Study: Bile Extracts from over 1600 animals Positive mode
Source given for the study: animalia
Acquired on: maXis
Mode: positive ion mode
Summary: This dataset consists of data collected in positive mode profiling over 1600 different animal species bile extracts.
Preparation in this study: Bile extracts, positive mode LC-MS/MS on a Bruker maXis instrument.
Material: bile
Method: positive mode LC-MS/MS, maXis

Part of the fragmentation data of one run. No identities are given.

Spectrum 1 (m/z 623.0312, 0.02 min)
269.938;3.4,287.948;3.7,289.944;6.6,290.922;3.8,291.941;4.3,329.956;4.5,331.953;12.0,333.952;4.6,351.958;9.4,353.955;6.0,393.970;22.6,413.975;11.5,415.975;10.1,455.988;16.7,457.981;7.6,475.993;20.6,477.990;38.9,478.989;4.0,540.005;100.0,541.008;12.1,558.016;30.2,559.020;4.9,623.032;98.4

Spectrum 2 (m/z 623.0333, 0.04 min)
125.990;5.6,247.927;3.9,269.937;3.8,287.944;4.9,289.943;7.3,290.928;5.2,329.955;4.6,331.955;12.5,349.964;3.9,351.954;6.7,352.950;4.3,353.957;4.4,373.960;5.2,393.970;23.8,395.959;4.1,413.978;16.3,415.970;14.9,455.985;22.3,457.986;5.3,475.994;27.7,476.992;3.8,477.989;41.9,478.987;5.3,540.004;97.1,541.008;12.1,558.018;34.7,559.015;4.3,623.033;100.0

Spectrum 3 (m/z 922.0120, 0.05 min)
521.815;3.9,596.565;5.0,922.021;100.0

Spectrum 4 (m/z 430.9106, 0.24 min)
96.923;2.3,158.964;16.0,169.981;6.4,216.914;2.6,219.022;2.0,226.955;4.1,237.032;100.0,237.977;2.1,238.034;11.3,258.999;3.3,259.018;6.0

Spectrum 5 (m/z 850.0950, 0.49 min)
190.912;3.1,229.003;7.1,229.069;100.0,230.069;13.1,231.081;3.4,232.061;4.1,243.077;8.3,270.097;5.1,321.975;3.2,474.008;3.3,595.020;3.8,626.594;3.3,643.988;20.4

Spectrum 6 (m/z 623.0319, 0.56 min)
269.937;4.3,287.947;5.1,289.939;6.6,290.924;4.1,291.944;6.1,292.920;4.0,311.945;4.4,331.955;12.5,333.955;5.0,349.962;5.0,351.960;9.1,353.954;6.1,354.940;4.2,373.959;4.1,393.969;27.8,395.963;5.4,413.975;16.9,415.971;15.2,455.987;21.7,457.987;8.3,475.993;26.4,477.989;41.5,478.989;5.2,540.006;100.0,541.007;10.1,558.018;42.5,559.026;4.5,623.031;91.2

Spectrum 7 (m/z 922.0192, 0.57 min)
107.959;4.1,169.985;4.8,265.061;4.6,364.991;4.5,543.969;4.6,671.118;4.2,678.987;5.2,759.118;4.1,922.016;100.0

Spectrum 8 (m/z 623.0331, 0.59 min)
204.975;3.8,247.931;5.7,269.938;5.5,287.949;5.5,289.943;4.9,290.927;6.2,291.938;4.4,311.944;4.2,329.958;5.1,331.954;12.5,333.947;4.1,351.956;11.6,353.953;7.1,373.961;5.0,393.969;24.8,395.963;5.2,413.976;18.3,415.969;14.0,416.961;4.0,455.985;22.1,457.981;7.0,475.992;28.2,477.987;39.3,478.984;6.8,540.008;100.0,541.007;12.0,558.018;28.6,623.032;82.8

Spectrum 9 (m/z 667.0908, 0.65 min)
229.064;3.8,267.962;4.3,404.035;3.9,511.982;4.1,539.919;4.3,540.013;11.4,558.006;4.8,622.029;100.0,622.976;5.1,623.040;15.5,630.255;4.0,648.986;3.8

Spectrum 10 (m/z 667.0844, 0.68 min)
212.989;4.8,237.043;8.1,371.978;4.7,372.994;4.5,403.065;4.9,406.042;5.1,539.997;7.3,540.027;10.1,541.020;5.4,558.020;6.6,621.836;6.7,621.886;8.7,622.026;100.0,623.031;22.7

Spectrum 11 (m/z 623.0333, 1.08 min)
269.936;4.9,287.946;6.7,289.943;7.9,290.927;4.0,291.939;4.8,329.957;4.1,331.954;11.2,333.947;4.6,351.958;8.9,353.956;4.9,373.964;4.3,391.979;3.8,393.968;23.9,395.967;4.5,413.974;16.0,415.972;15.8,455.985;21.7,457.983;6.8,475.992;23.2,477.990;43.7,478.983;5.1,494.005;3.7,540.005;96.9,541.008;14.2,558.018;40.5,559.017;4.8,623.031;100.0

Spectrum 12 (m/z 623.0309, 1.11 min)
125.989;3.8,245.937;3.3,269.936;3.4,287.946;5.4,289.941;7.2,290.930;4.8,309.956;3.7,331.954;11.7,333.950;7.0,351.956;9.4,352.942;3.8,353.952;4.7,393.974;21.3,395.964;4.9,411.980;4.3,413.981;14.6,415.972;14.4,416.963;5.1,455.985;22.4,457.985;6.7,475.994;24.1,477.988;38.3,478.988;6.9,540.004;100.0,541.005;11.1,558.016;35.4,559.025;4.8,623.031;95.6

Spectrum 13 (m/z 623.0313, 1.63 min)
125.990;3.8,248.983;3.7,289.940;5.6,290.927;3.9,291.939;3.9,329.958;4.0,331.951;11.3,333.948;3.5,351.960;8.4,352.947;3.3,353.951;5.8,373.960;3.5,391.975;3.6,393.969;19.8,395.970;4.2,413.975;13.9,415.971;12.2,416.961;3.4,455.985;19.3,457.982;5.8,475.996;20.9,477.987;32.0,478.980;4.4,540.005;96.7,541.004;13.7,558.016;36.2,559.026;4.1,623.033;100.0

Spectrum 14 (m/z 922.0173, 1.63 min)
677.979;6.5,764.811;4.5,809.012;4.4,922.019;100.0

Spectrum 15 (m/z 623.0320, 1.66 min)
204.975;3.3,247.928;3.6,248.978;4.1,269.937;6.1,287.948;3.4,289.941;6.7,290.931;4.8,291.938;3.2,311.946;4.2,329.961;5.2,331.953;9.9,333.955;3.9,351.959;9.0,353.956;4.1,373.967;5.5,393.968;18.3,413.977;16.0,415.971;10.6,455.984;21.3,457.981;8.2,475.992;24.9,477.992;32.5,478.972;3.8,540.004;100.0,541.006;12.6,558.017;35.2,559.028;4.5,623.030;89.3

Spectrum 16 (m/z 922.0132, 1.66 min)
356.190;12.6,643.998;4.3,790.013;4.3,922.017;100.0

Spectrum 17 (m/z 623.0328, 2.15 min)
248.977;3.6,269.938;3.4,287.947;5.9,289.944;7.0,290.925;4.6,311.946;4.7,329.957;4.7,331.951;10.9,333.948;5.2,351.959;8.7,353.949;5.5,354.947;3.1,373.964;3.3,393.967;21.8,395.966;4.5,413.979;13.8,415.969;14.7,455.988;20.5,457.986;8.0,475.995;21.1,477.906;3.1,477.989;34.4,478.984;5.5,540.006;100.0,541.003;11.9,558.017;32.8,602.029;3.2,623.032;95.3

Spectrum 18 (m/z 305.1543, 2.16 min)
137.061;11.1,141.050;4.2,215.041;4.4,235.012;4.2,305.152;100.0

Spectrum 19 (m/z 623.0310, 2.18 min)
125.989;4.8,269.939;5.8,287.945;4.1,289.943;7.4,290.930;4.9,291.935;4.3,329.955;4.2,331.951;9.9,332.941;3.6,333.950;4.7,351.951;6.8,353.954;6.7,393.969;26.3,395.961;4.8,413.976;15.7,415.972;17.2,455.987;23.2,457.988;9.0,475.993;22.5,477.989;42.3,478.991;3.9,540.006;99.4,541.011;13.1,558.013;33.8,559.018;3.7,623.032;100.0

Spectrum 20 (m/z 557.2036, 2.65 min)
204.079;5.1,273.089;2.5,277.105;8.3,279.119;100.0,280.123;23.4,281.085;2.9,281.110;3.8,281.138;3.6,301.068;30.5,302.074;10.4,303.064;3.5,338.995;2.2

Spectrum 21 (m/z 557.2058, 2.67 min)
183.130;6.3,237.096;5.9,277.123;6.7,279.121;100.0,280.124;25.6,283.126;7.2,301.070;41.3,302.053;12.6,302.083;12.4,315.113;5.5,402.133;7.6,498.060;5.7,525.062;5.6

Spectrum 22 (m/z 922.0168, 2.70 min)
206.029;4.0,279.103;3.3,284.975;3.5,300.103;3.3,301.017;5.9,301.071;18.2,302.075;7.4,566.862;3.3,678.000;3.3,922.010;100.0

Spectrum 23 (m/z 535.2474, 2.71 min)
97.023;5.9,111.038;4.6,178.049;4.6,226.978;4.2,271.080;4.8,277.107;20.2,279.120;100.0,280.090;4.8,280.124;16.4,281.110;6.6,281.137;5.7,301.104;4.2,394.120;4.3,437.237;4.5

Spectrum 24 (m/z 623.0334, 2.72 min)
269.935;4.0,274.930;3.8,287.944;5.4,289.941;9.8,290.924;4.3,291.934;4.3,329.959;3.4,331.952;11.8,333.950;3.5,349.968;4.0,351.959;9.6,352.941;4.9,353.954;4.2,371.961;3.4,373.965;4.5,393.970;25.2,395.965;5.7,413.974;15.3,415.974;13.9,416.958;3.7,455.989;20.4,457.984;7.8,475.992;19.1,477.988;38.1,540.006;100.0,541.008;12.1,558.016;33.2,623.033;86.7

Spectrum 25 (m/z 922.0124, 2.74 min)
134.999;4.3,237.113;5.9,301.070;13.1,302.072;4.7,585.154;4.2,608.940;6.7,741.997;4.4,790.003;4.2,842.477;5.0,922.016;100.0

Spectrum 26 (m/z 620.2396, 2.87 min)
125.990;3.3,204.972;3.8,248.982;4.0,287.943;4.8,289.944;6.9,290.922;3.8,291.937;4.9,309.958;3.7,329.959;3.3,331.953;11.9,333.950;4.6,351.964;8.0,352.940;4.1,353.955;5.2,373.962;3.6,393.966;22.2,395.961;3.9,411.977;3.9,413.977;12.9,415.973;17.1,455.988;21.3,457.982;6.5,475.994;22.7,477.990;40.4,478.987;4.3,540.006;100.0,541.007;10.1,558.021;33.6

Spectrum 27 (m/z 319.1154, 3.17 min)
105.059;6.8,137.060;20.4,145.064;7.1,147.112;6.2,149.061;91.2,150.059;10.3,151.038;100.0,152.045;10.1,153.068;13.4,155.080;6.9,157.056;8.4,166.082;6.3,177.053;61.9,181.072;6.5,183.075;6.4,197.056;6.4,199.072;12.2,209.067;9.2,213.087;20.4,223.073;7.8,225.117;8.7,240.042;8.2,241.086;22.7,242.004;6.1,253.129;6.5,259.049;7.5,273.091;12.9,301.062;8.8

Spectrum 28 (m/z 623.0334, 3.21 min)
125.989;4.1,204.973;5.4,269.933;5.0,287.945;6.4,289.944;8.6,290.924;4.3,303.009;4.5,331.956;11.9,333.950;4.9,349.958;4.6,351.956;9.4,353.958;5.9,373.964;5.1,391.974;4.0,393.968;21.6,395.966;4.5,413.976;16.7,415.973;13.6,416.959;4.3,455.987;21.8,457.981;5.7,475.996;22.9,477.988;42.2,540.006;100.0,541.011;11.8,558.016;31.2,559.022;5.2,623.032;90.0

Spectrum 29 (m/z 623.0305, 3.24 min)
125.989;4.1,245.934;4.4,269.940;5.2,274.932;3.8,287.946;5.1,289.943;6.7,290.923;4.6,291.937;3.9,329.952;4.5,331.953;13.7,333.936;3.9,349.965;4.4,351.959;9.4,353.952;4.8,373.965;4.6,393.969;24.0,395.965;4.7,413.975;13.3,415.971;12.8,455.984;19.1,457.982;5.9,475.994;22.7,477.989;45.4,478.983;5.5,540.007;100.0,541.011;10.5,558.015;28.9,623.033;91.5

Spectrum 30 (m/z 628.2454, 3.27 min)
126.020;32.1,157.098;15.6,173.096;8.4,195.116;10.2,208.065;29.2,209.129;13.8,223.147;17.9,227.143;9.3,237.163;9.4,291.176;9.6,300.128;8.6,305.225;13.9,315.209;45.3,316.215;10.5,323.238;18.8,333.220;100.0,334.221;19.5,351.229;59.3,352.221;14.7,369.244;10.4,416.179;8.9,458.233;78.5,459.235;26.8,460.244;11.5,476.247;72.9,477.243;18.2,478.238;8.6,494.255;11.3
